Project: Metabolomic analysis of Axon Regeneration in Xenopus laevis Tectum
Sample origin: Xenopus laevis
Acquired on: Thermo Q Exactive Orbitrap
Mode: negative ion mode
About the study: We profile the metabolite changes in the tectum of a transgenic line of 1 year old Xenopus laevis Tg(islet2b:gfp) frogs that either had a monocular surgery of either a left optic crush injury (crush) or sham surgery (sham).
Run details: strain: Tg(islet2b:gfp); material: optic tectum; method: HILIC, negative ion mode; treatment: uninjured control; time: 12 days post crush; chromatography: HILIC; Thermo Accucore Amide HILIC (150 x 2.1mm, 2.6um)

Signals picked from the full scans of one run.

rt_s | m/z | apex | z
143 | 114.016 | 1.3e4 | -
143 | 215.138 | 1.3e4 | -
143 | 190.004 | 1.3e4 | -
143 | 125.898 | 1.3e4 | -
143 | 263.115 | 1.3e4 | -
143 | 249.099 | 1.3e4 | -
143 | 240.855 | 1.2e4 | -
143 | 161.875 | 1.2e4 | -
143 | 264.935 | 1.1e4 | -
143 | 265.148 | 1.1e4 | -
143 | 197.963 | 1.0e4 | -
143 | 270.752 | 1.0e4 | -
143 | 199.887 | 1.0e4 | -
143 | 143.864 | 9.8e3 | -
143 | 332.123 | 9.6e3 | -
143 | 126.935 | 9.4e3 | -
143 | 248.887 | 9.2e3 | -
143 | 275.824 | 9.1e3 | -
143 | 273.828 | 8.4e3 | -
143 | 102.956 | 8.2e3 | -
143 | 169.849 | 8.0e3 | -
143 | 118.014 | 7.4e3 | -
143 | 215.868 | 6.7e3 | -
143 | 167.851 | 6.7e3 | -
143 | 226.801 | 6.4e3 | -
143 | 119.946 | 6.4e3 | -
143 | 225.897 | 6.4e3 | -
143 | 203.844 | 6.4e3 | -
143 | 144.894 | 6.3e3 | -
143 | 203.819 | 6.3e3 | -
143 | 71.520 | 5.9e3 | -
143 | 210.884 | 5.6e3 | -
143 | 144.893 | 5.3e3 | -
143 | 177.844 | 4.9e3 | -
143 | 305.964 | 4.9e3 | -
143 | 183.920 | 4.5e3 | -
143 | 175.981 | 4.5e3 | -
143 | 164.102 | 4.4e3 | -
143 | 131.035 | 4.3e3 | -
143 | 261.144 | 4.2e3 | -
